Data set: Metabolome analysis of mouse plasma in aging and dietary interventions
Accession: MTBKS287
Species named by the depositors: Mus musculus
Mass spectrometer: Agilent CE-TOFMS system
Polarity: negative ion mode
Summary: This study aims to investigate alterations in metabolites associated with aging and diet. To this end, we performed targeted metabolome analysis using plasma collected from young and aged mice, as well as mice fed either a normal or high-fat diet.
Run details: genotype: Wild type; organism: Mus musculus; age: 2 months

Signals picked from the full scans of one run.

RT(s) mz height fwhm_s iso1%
1064 120.383 4.4e3 3 -
1064 118.243 2.0e3 5 -
1064 61.573 1.8e3 5 -
1065 92.336 3.0e3 4 -
1066 61.464 1.8e3 9 -
1066 64.993 1.4e3 15 -
1066 58.705 4.0e3 8 -
1066 144.996 2.6e3 12 -
1066 137.044 1.7e3 11 -
1067 61.090 3.0e3 17 -
1067 124.035 1.8e3 23 -
1067 61.482 1.7e3 9 -
1067 61.605 1.6e3 5 -
1068 60.148 7.2e3 15 -
1068 59.788 9.9e3 7 -
1068 61.742 1.5e3 7 -
1069 61.500 1.7e3 5 -
1070 59.979 1.5e4 8 -
1070 60.266 5.6e3 10 -
1070 120.831 2.7e3 9 -
1070 61.802 1.4e3 7 -
1070 59.639 1.4e4 7 -
1070 60.501 4.0e3 5 -
1070 92.425 2.4e3 5 -
1070 62.028 2.4e3 7 -
1071 118.123 1.9e3 5 -
1072 58.669 4.0e3 7 -
1072 120.767 3.0e3 10 -
1072 118.312 1.9e3 5 -
1072 58.937 4.5e3 7 -
1072 58.807 4.1e3 7 -
1072 121.651 1.6e3 5 -
1074 61.163 2.4e3 8 -
1074 60.211 6.2e3 7 -
1074 61.113 2.9e3 7 -
1075 60.093 1.0e4 21 -
1076 60.483 4.1e3 6 -
1076 121.682 1.6e3 4 -
1077 61.372 2.0e3 9 -
1077 61.541 1.7e3 8 -
1078 61.464 1.8e3 4 -
1078 124.040 1.5e3 5 -
1079 92.314 3.2e3 5 -
1079 61.209 2.4e3 9 -
1080 60.877 2.5e3 6 -
1080 118.972 1.9e3 11 -
1080 92.408 2.7e3 7 -
1080 61.300 2.1e3 5 -
1080 118.603 1.9e3 7 -
1080 121.663 1.5e3 5 -
1081 120.837 2.6e3 5 -
1082 61.345 2.1e3 9 -
1083 61.090 3.0e3 14 -
1083 61.839 1.4e3 7 -
1084 92.291 3.4e3 7 -
1084 118.692 1.6e3 5 -
1084 121.869 1.4e3 5 -
1085 120.575 3.4e3 5 -
1085 60.664 3.1e3 6 -
1086 92.560 1.9e3 7 -
1087 59.983 1.5e4 9 -
1087 59.626 1.4e4 7 -
1087 61.377 1.9e3 7 -
1087 118.490 1.8e3 6 -
1087 61.209 2.2e3 11 -
1087 118.547 1.7e3 5 -
1088 121.260 2.2e3 3 -
1089 60.113 8.8e3 5 -
1089 155.004 1.8e3 23 -
1090 60.185 6.6e3 10 -
1091 59.649 1.4e4 6 -
1091 58.661 3.9e3 6 -
1091 120.735 3.0e3 7 -
1091 61.464 1.7e3 5 -
1092 58.830 4.1e3 6 -
1093 92.163 5.5e3 22 -
1093 59.797 1.0e4 7 -
1093 61.109 2.6e3 6 -
1093 92.627 1.6e3 7 -
1095 61.573 1.8e3 4 -
1095 682.023 1.7e3 98 -
1095 121.843 1.4e3 8 -
1095 61.154 2.4e3 7 -
1095 121.805 1.4e3 5 -
1096 60.959 2.5e3 5 -
1096 121.445 1.8e3 6 -
1097 60.185 6.6e3 7 -
1097 120.933 2.5e3 5 -
1099 77.023 1.9e3 5 -
1099 137.044 1.5e3 12 -
1099 60.320 5.1e3 7 -
1099 118.098 1.8e3 7 -
1099 137.048 1.8e3 24 -
1099 121.561 1.6e3 4 -
1100 124.040 1.6e3 8 -
1101 62.029 2.3e3 8 -
1101 121.349 2.0e3 6 -
1101 124.036 1.7e3 5 -
1102 60.166 7.1e3 17 -
1102 92.315 3.6e3 8 -
1102 120.824 2.7e3 4 -
1102 118.597 1.7e3 6 -
1103 294.982 2.1e3 19 -
1103 61.345 1.8e3 4 -
1103 96.970 1.7e3 7 -
1103 118.832 1.6e3 9 -
1103 60.963 2.5e3 11 -
1103 92.694 1.4e3 9 -
1104 92.191 4.6e3 12 -
1104 120.537 3.8e3 5 -
1104 60.646 3.3e3 4 -
1104 61.368 2.0e3 9 -
1105 92.133 1.1e4 3 -
1105 92.163 5.6e3 3 -
1105 60.682 3.1e3 8 -
1105 118.351 1.9e3 6 -
1105 61.441 1.9e3 3 -
1105 150.044 1.4e3 21 -
1105 120.991 2.4e3 5 -
1105 118.426 1.8e3 6 -
1107 60.510 3.9e3 8 -
1107 58.901 3.9e3 5 -
1107 118.642 1.7e3 7 -
1107 118.870 1.5e3 4 -
1107 59.783 1.1e4 5 -
1107 58.638 3.9e3 7 -
1108 94.992 1.8e3 43 -
1109 121.138 2.7e3 8 -
1109 92.147 1.1e4 5 -
1109 92.403 2.6e3 10 -
1109 77.023 2.0e3 5 -
1110 58.977 4.2e3 7 -
1110 60.664 3.3e3 6 -
1110 123.990 1.7e3 17 -
1110 118.820 1.5e3 5 -
1110 65.998 1.5e3 52 -
1111 120.492 4.1e3 8 -
1111 60.831 2.7e3 6 -
1111 121.651 1.6e3 5 -
1113 194.989 3.0e3 5 -
1113 118.566 1.8e3 5 -
1114 150.048 1.4e3 7 -
1115 106.022 1.9e3 60 -
1115 60.392 4.7e3 7 -
1115 120.779 2.9e3 4 -
1116 61.090 3.1e3 25 -
1116 120.690 3.1e3 9 -
1116 124.041 1.6e3 3 -
1117 60.945 2.7e3 3 -
1117 92.133 1.1e4 19 -
1117 61.418 2.0e3 5 -
1117 118.939 1.8e3 4 -
1118 58.696 3.9e3 6 -
1118 61.701 1.4e3 5 -
1119 118.250 2.0e3 6 -
1119 94.018 4.0e3 7 -
1120 60.686 3.4e3 5 -
1120 120.907 2.5e3 8 -
1120 62.028 2.3e3 7 -
1121 60.148 6.9e3 3 -
1121 58.865 4.1e3 11 -
1121 123.990 1.6e3 7 -
1122 120.612 3.5e3 7 -
1122 118.965 1.6e3 5 -
1123 61.537 1.7e3 6 -
1123 124.040 1.6e3 3 -
1123 60.338 4.9e3 5 -
1123 118.749 1.6e3 7 -
1125 60.745 2.9e3 6 -
1125 123.990 1.8e3 5 -
1126 59.860 8.5e3 5 -
1126 60.437 4.3e3 9 -
1126 122.047 3.0e3 8 -
1126 120.741 3.0e3 5 -
1126 60.800 2.8e3 4 -
1126 118.293 1.9e3 9 -
1126 58.457 1.4e3 5 -
1127 92.476 2.2e3 5 -
1127 58.941 4.5e3 7 -
1127 58.919 4.0e3 11 -
1127 144.991 3.1e3 55 -
1127 91.037 2.9e3 4 -
1129 59.630 1.5e4 4 -
1129 61.090 3.0e3 12 -
1129 60.849 2.7e3 5 -
1129 77.023 1.7e3 7 -
1129 121.702 1.6e3 6 -
1129 59.657 1.4e4 5 -
1130 119.771 9.9e3 5 -
1130 118.971 1.8e3 8 -
1130 121.484 1.7e3 6 -
1131 60.148 6.9e3 7 -
1131 119.963 6.3e3 5 -
1131 122.041 2.9e3 7 -
1131 121.189 2.3e3 3 -
1132 58.968 4.3e3 13 -
1133 60.695 3.2e3 7 -
1133 61.372 2.0e3 5 -
1133 92.599 1.6e3 5 -
1133 121.215 2.3e3 8 -
1133 92.481 2.2e3 5 -
1134 119.886 7.1e3 5 -
1134 92.191 4.6e3 21 -
1134 94.018 4.1e3 7 -
1134 62.029 2.3e3 5 -
1135 60.537 3.9e3 4 -
1135 120.959 2.3e3 5 -
1135 124.035 1.7e3 8 -
1135 58.452 1.6e3 5 -
1135 121.805 1.4e3 9 -
1135 150.044 1.4e3 15 -
1137 120.383 4.6e3 6 -
1137 77.994 4.4e3 415 -
1137 60.763 3.1e3 6 -
1137 118.085 1.9e3 5 -
1137 106.022 1.8e3 13 -
1137 58.749 4.1e3 7 -
1137 60.510 3.9e3 6 -
1137 121.894 1.5e3 7 -
1138 118.629 1.7e3 11 -
1139 119.975 6.4e3 3 -
1139 120.645 3.5e3 3 -
1139 120.690 3.2e3 3 -
1139 120.830 2.7e3 4 -
1139 120.914 2.5e3 7 -
1140 60.800 2.8e3 3 -
1140 120.984 2.3e3 6 -
1140 123.990 1.7e3 9 -
1141 294.982 2.3e3 28 -
1141 121.631 1.6e3 7 -
1141 92.616 1.6e3 6 -
1141 59.824 9.6e3 11 -
1141 194.984 3.2e3 29 -
1141 120.792 2.8e3 5 -
1142 92.470 2.0e3 5 -
1143 60.456 4.2e3 3 -
1143 118.673 1.7e3 6 -
1144 59.950 7.2e3 7 -
1144 61.514 1.7e3 6 -
1145 137.044 1.7e3 5 -
1145 121.638 1.5e3 6 -
1145 58.972 4.1e3 5 -
1146 394.978 1.5e3 732 -
1146 150.049 1.5e3 7 -
1146 92.672 1.4e3 5 -
1147 121.394 1.9e3 6 -
1147 137.048 1.9e3 51 -
1147 92.163 6.0e3 9 -
1147 60.374 4.6e3 5 -
1147 58.545 2.7e3 5 -
1149 92.549 1.8e3 13 -
1149 120.173 7.4e3 14 -
1149 92.191 4.8e3 13 -
1149 61.706 1.5e3 7 -
1150 92.133 1.2e4 9 -
1150 60.185 6.8e3 17 -
1151 59.914 7.9e3 4 -
1151 58.616 3.7e3 5 -
1151 120.735 3.0e3 7 -
1151 122.047 2.8e3 4 -
1152 58.643 3.8e3 5 -
1152 106.021 1.9e3 11 -
1153 118.933 1.7e3 4 -
1153 92.638 1.5e3 7 -
1153 62.029 2.3e3 4 -
1154 121.343 2.1e3 4 -
1154 91.036 2.1e3 13 -
1154 118.223 2.0e3 11 -
1155 60.691 3.4e3 9 -
1155 144.991 3.0e3 54 -
1155 124.036 1.7e3 19 -
1156 92.147 1.1e4 5 -
1157 120.307 5.0e3 8 -
1157 120.345 4.7e3 6 -
1157 60.185 6.6e3 3 -
1157 61.359 1.9e3 3 -
1159 120.210 6.9e3 5 -
1159 58.901 4.0e3 5 -
1159 60.854 2.8e3 4 -
1159 121.291 2.0e3 6 -
1159 92.163 5.6e3 7 -
1159 120.728 3.1e3 5 -
1159 118.553 1.8e3 4 -
1160 60.166 6.8e3 31 -
1160 61.318 1.9e3 9 -
1160 682.023 1.6e3 42 -
1161 120.243 5.8e3 5 -
1161 120.562 3.6e3 7 -
1161 120.894 2.6e3 13 -
1161 118.654 1.8e3 5 -
1161 121.599 1.7e3 3 -
1161 120.588 3.4e3 6 -
1162 92.133 1.1e4 13 -
1163 134.044 2.8e3 483 -
1163 120.460 4.0e3 4 -
1163 60.573 3.5e3 7 -
1163 106.018 1.8e3 5 -
1163 61.527 1.8e3 7 -
1163 121.676 1.6e3 5 -
1165 155.004 2.1e3 73 -
1165 61.290 2.0e3 5 -
1165 120.173 7.4e3 9 -
1165 120.779 2.8e3 7 -
1165 61.386 1.9e3 8 -
1165 61.418 1.8e3 7 -
1166 123.990 1.7e3 18 -
1166 124.035 1.6e3 5 -
1167 119.975 6.4e3 5 -
1167 60.410 4.5e3 4 -
1167 120.211 6.0e3 7 -
1168 92.655 1.5e3 5 -
1168 92.694 1.5e3 5 -
1169 121.343 2.0e3 5 -
1169 118.882 1.6e3 8 -
1169 60.646 3.2e3 8 -
1169 61.090 3.1e3 10 -
1169 92.470 2.4e3 7 -
1169 118.337 1.9e3 7 -
1170 60.184 6.7e3 24 -
1170 194.988 3.0e3 15 -
1170 60.909 2.5e3 5 -
1170 118.540 1.8e3 6 -
1171 60.113 8.5e3 6 -
1171 60.293 5.3e3 6 -
1171 121.445 1.9e3 9 -
1171 121.792 1.5e3 12 -
1171 60.800 2.9e3 5 -
1173 118.705 1.7e3 5 -
1173 61.500 1.7e3 10 -
1174 92.191 4.7e3 21 -
1174 137.044 1.8e3 7 -
1174 92.661 1.4e3 7 -
1175 59.983 1.5e4 7 -
1175 92.133 1.0e4 5 -
1175 60.093 1.0e4 25 -
1175 92.162 5.5e3 3 -
1175 120.907 2.5e3 6 -
1175 118.110 1.8e3 5 -
1175 60.863 2.7e3 6 -
1175 120.856 2.6e3 4 -
1176 106.021 1.8e3 27 -
1177 60.659 3.3e3 10 -
1177 155.000 1.7e3 5 -
1178 58.705 4.0e3 5 -
1178 121.137 2.9e3 6 -
1179 194.984 3.2e3 82 -
1179 118.060 1.9e3 3 -
1179 236.075 1.6e3 17 -
1179 120.173 7.0e3 3 -
1179 61.236 2.3e3 6 -
1180 58.839 4.4e3 3 -
1180 92.358 2.9e3 7 -
1181 119.651 1.2e4 5 -
1181 121.740 1.4e3 5 -
1181 59.980 1.5e4 5 -
1182 286.060 2.1e3 18 -
1183 60.632 3.4e3 4 -
1183 118.743 1.6e3 6 -
1183 61.195 2.3e3 9 -
1184 60.203 6.2e3 13 -
1184 137.048 1.8e3 37 -
1184 118.933 1.7e3 6 -
1185 60.465 4.1e3 6 -
1185 60.836 2.9e3 9 -
1185 120.824 2.7e3 5 -
1186 60.927 2.5e3 7 -
1187 58.665 4.1e3 4 -
1187 92.482 2.0e3 6 -
1187 61.400 1.9e3 6 -
1187 124.036 1.8e3 18 -
1188 60.818 2.7e3 7 -
1189 59.913 8.2e3 4 -
1189 60.383 4.5e3 3 -
1190 120.173 7.1e3 12 -
1190 61.090 3.0e3 11 -
1190 91.039 1.5e3 5 -
1191 59.950 7.1e3 5 -
1191 123.994 1.9e3 12 -
1191 118.035 1.8e3 5 -
1191 77.995 4.2e3 103 -
1191 155.000 1.7e3 10 -
1192 121.914 1.4e3 6 -
1193 60.918 2.5e3 7 -
1193 118.927 1.8e3 5 -
1193 58.656 3.9e3 6 -
1193 120.626 3.3e3 7 -
1195 60.202 6.5e3 4 -
1195 92.224 4.7e3 5 -
1197 58.914 3.9e3 5 -
1197 60.185 6.7e3 50 -
1197 118.794 1.5e3 11 -
1198 120.716 3.1e3 5 -
1198 60.891 2.8e3 12 -
1198 120.882 2.6e3 5 -
1198 120.914 2.5e3 7 -
1198 294.976 2.4e3 7 -
1198 118.844 1.7e3 3 -
1199 59.654 1.4e4 5 -
1199 120.959 2.3e3 5 -
1199 94.991 2.0e3 67 -
